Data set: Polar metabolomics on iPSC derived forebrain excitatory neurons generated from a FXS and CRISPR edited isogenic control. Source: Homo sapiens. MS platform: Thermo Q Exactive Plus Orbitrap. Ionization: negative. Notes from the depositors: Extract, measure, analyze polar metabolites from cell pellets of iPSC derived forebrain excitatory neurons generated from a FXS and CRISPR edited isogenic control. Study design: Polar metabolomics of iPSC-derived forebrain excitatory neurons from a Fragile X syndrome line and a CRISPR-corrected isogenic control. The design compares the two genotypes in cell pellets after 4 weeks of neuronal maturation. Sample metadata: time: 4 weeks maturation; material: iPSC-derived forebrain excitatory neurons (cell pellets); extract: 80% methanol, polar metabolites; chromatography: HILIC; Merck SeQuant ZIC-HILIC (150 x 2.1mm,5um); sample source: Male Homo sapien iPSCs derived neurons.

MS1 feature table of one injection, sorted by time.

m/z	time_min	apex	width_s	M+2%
107.037	13.11	4.9e4	9	-
144.019	13.11	4.0e4	15	-
218.068	13.11	3.9e4	13	-
119.035	13.11	3.6e4	9	-
141.066	13.11	3.4e4	16	-
108.032	13.11	3.4e4	16	-
192.077	13.11	3.2e4	12	-
192.066	13.15	3.1e4	9	-
315.046	13.18	3.2e4	22	-
172.957	13.20	1.0e5	104	-
76.003	13.20	6.2e4	16	-
117.074	13.20	3.3e4	7	-
82.040	13.23	2.4e5	23	-
293.063	13.23	8.7e4	18	-
195.085	13.23	6.5e4	20	-
154.946	13.23	4.6e4	49	-
126.030	13.23	3.6e4	22	-
115.014	13.23	3.5e4	22	-
117.020	13.25	7.8e4	6	-
176.057	13.25	7.3e4	36	-
79.029	13.25	5.4e4	33	-
244.084	13.25	4.9e4	19	-
180.077	13.25	4.2e4	39	-
94.037	13.25	3.7e4	119	-
199.133	13.25	3.5e4	41	-
149.035	13.27	6.1e4	23	-
201.089	13.27	4.8e4	22	-
125.899	13.27	4.4e4	7	-
160.062	13.30	9.1e4	36	-
156.077	13.30	4.1e4	19	-
136.014	13.30	3.4e4	10	-
137.054	13.30	3.3e4	23	-
81.044	13.32	2.6e5	134	-
74.992	13.32	1.1e5	68	-
134.071	13.32	9.3e4	25	-
159.030	13.32	8.3e4	23	-
199.073	13.32	6.3e4	36	-
104.024	13.32	5.8e4	23	-
232.084	13.32	5.5e4	17	-
84.019	13.32	4.8e4	26	-
123.030	13.32	4.6e4	25	-
153.030	13.32	4.4e4	25	-
100.003	13.32	4.2e4	35	-
123.038	13.32	4.0e4	17	-
227.068	13.32	3.6e4	22	-
271.082	13.32	3.5e4	16	-
135.030	13.35	8.8e4	35	-
135.067	13.35	7.6e4	33	-
192.077	13.35	3.9e4	16	-
141.030	13.35	3.4e4	41	-
75.007	13.37	1.6e5	77	-
116.024	13.37	1.4e5	35	-
183.067	13.37	1.1e5	32	-
178.062	13.37	1.1e5	33	-
200.057	13.37	9.2e4	30	-
133.059	13.37	8.5e4	38	-
155.035	13.37	8.2e4	20	-
158.071	13.37	7.7e4	35	-
143.035	13.37	6.5e4	35	-
176.082	13.37	5.4e4	30	-
188.093	13.37	4.5e4	33	-
189.041	13.37	4.5e4	30	-
108.032	13.37	4.4e4	16	-
197.082	13.37	4.3e4	22	-
187.073	13.37	4.2e4	30	-
178.073	13.37	3.8e4	19	-
206.068	13.37	3.4e4	26	-
167.107	13.37	3.4e4	30	-
217.084	13.37	3.2e4	6	-
182.056	13.37	3.2e4	10	-
93.008	13.40	2.5e5	35	-
119.024	13.40	2.3e5	26	-
202.073	13.40	2.2e5	32	-
187.062	13.40	2.1e5	36	-
144.056	13.40	1.9e5	35	-
198.078	13.40	1.8e5	36	-
158.046	13.40	1.5e5	35	-
184.062	13.40	1.4e5	36	-
214.073	13.40	1.3e5	36	-
210.078	13.40	1.2e5	36	-
213.089	13.40	1.2e5	22	-
108.055	13.40	1.1e5	33	-
119.060	13.40	1.1e5	26	-
120.019	13.40	1.0e5	33	-
89.013	13.40	9.3e4	28	-
212.094	13.40	8.9e4	33	-
156.056	13.40	8.7e4	36	-
174.078	13.40	8.4e4	35	-
217.073	13.40	7.9e4	20	-
169.051	13.40	7.8e4	26	-
203.057	13.40	7.4e4	35	-
242.105	13.40	6.3e4	17	-
165.077	13.40	6.2e4	36	-
226.073	13.40	6.2e4	20	-
177.041	13.40	6.0e4	36	-
240.089	13.40	5.7e4	19	-
151.061	13.40	5.6e4	33	-
144.019	13.40	5.1e4	16	-
146.046	13.40	4.9e4	25	-
172.070	13.40	4.8e4	20	-
238.073	13.40	4.5e4	19	-
117.045	13.40	4.2e4	33	-
186.066	13.40	3.9e4	14	-
181.051	13.40	3.8e4	13	-
218.104	13.40	3.7e4	25	-
207.088	13.40	3.6e4	19	-
164.057	13.40	3.4e4	10	-
141.020	13.40	3.3e4	12	-
239.068	13.40	3.2e4	23	-
258.100	13.40	3.2e4	17	-
180.041	13.40	3.1e4	9	-
243.100	13.40	7.1e4	17	-
117.020	13.42	1.3e5	7	-
188.057	13.42	1.0e5	26	-
199.062	13.42	9.1e4	22	-
205.073	13.42	8.1e4	36	-
211.073	13.42	7.6e4	35	-
142.040	13.42	7.5e4	32	-
191.093	13.42	7.2e4	28	-
162.030	13.42	5.9e4	30	-
212.057	13.42	5.6e4	16	-
147.055	13.42	5.2e4	17	-
227.105	13.42	4.6e4	6	-
119.035	13.42	3.8e4	20	-
282.111	13.42	3.3e4	22	-
132.019	13.44	6.9e4	36	-
215.093	13.44	5.2e4	29	-
72.008	13.44	4.0e4	142	-
197.057	13.44	4.0e4	14	-
215.068	13.44	3.9e4	14	-
222.078	13.44	3.8e4	12	-
147.030	13.47	1.0e5	35	-
161.082	13.47	8.8e4	36	-
170.046	13.47	6.0e4	23	-
220.084	13.47	5.1e4	13	-
152.001	13.47	3.8e4	41	-
163.050	13.47	3.5e4	14	-
281.116	13.47	3.3e4	17	-
117.927	13.49	2.5e5	38	-
76.003	13.49	6.9e4	6	-
238.910	13.49	6.2e4	78	-
125.899	13.49	4.1e4	10	-
104.034	13.52	3.6e4	36	-
140.071	13.52	3.3e4	52	-
196.976	13.52	3.3e4	12	-
123.901	13.54	1.2e5	107	-
220.084	13.54	4.8e4	3	-
164.065	13.54	4.7e4	38	-
211.097	13.54	3.7e4	49	-
216.915	13.56	3.2e4	41	-
172.070	13.64	3.7e4	6	-
260.892	13.66	5.3e4	103	-
115.029	13.66	3.7e4	15	-
125.899	13.66	3.7e4	6	-
207.088	13.66	3.2e4	16	-
126.030	13.69	3.6e4	9	-
112.936	13.71	1.5e5	7	-
91.039	13.71	3.9e4	118	-
117.045	13.71	3.3e4	29	-
151.039	13.71	3.3e4	17	-
112.936	13.78	1.6e5	9	-
96.959	13.78	4.3e4	64	-
211.097	13.81	3.2e4	16	-
75.007	13.83	1.4e5	7	-
117.927	13.88	2.4e5	12	-
87.044	13.88	2.1e5	252	-
199.133	13.88	3.4e4	116	-
182.046	13.95	4.4e4	25	-
220.084	13.95	3.7e4	4	-
198.936	13.95	3.4e4	32	-
218.104	13.95	3.4e4	23	-
125.899	13.95	3.3e4	10	-
141.030	13.98	3.3e4	17	-
111.019	14.00	2.2e5	25	-
117.019	14.00	1.0e5	4	-
94.003	14.00	8.7e4	10	-
134.071	14.00	7.6e4	29	-
140.046	14.00	7.2e4	19	-
98.035	14.00	7.0e4	7	-
137.046	14.00	6.6e4	10	-
104.024	14.00	6.2e4	9	-
84.019	14.00	5.1e4	17	-
212.057	14.00	4.6e4	12	-
126.030	14.00	4.5e4	19	-
215.093	14.00	4.5e4	41	-
180.077	14.00	4.5e4	16	-
94.040	14.00	4.5e4	6	-
119.035	14.00	4.4e4	12	-
79.029	14.00	4.3e4	10	-
97.003	14.00	4.3e4	9	-
146.046	14.00	3.8e4	9	-
153.030	14.00	3.8e4	19	-
149.082	14.00	3.7e4	10	-
115.014	14.00	3.4e4	10	-
174.041	14.00	3.3e4	6	-
215.068	14.00	3.3e4	10	-
206.068	14.00	3.3e4	6	-
185.046	14.02	4.6e4	32	-
123.030	14.02	3.8e4	28	-
71.012	14.02	3.2e4	44	-
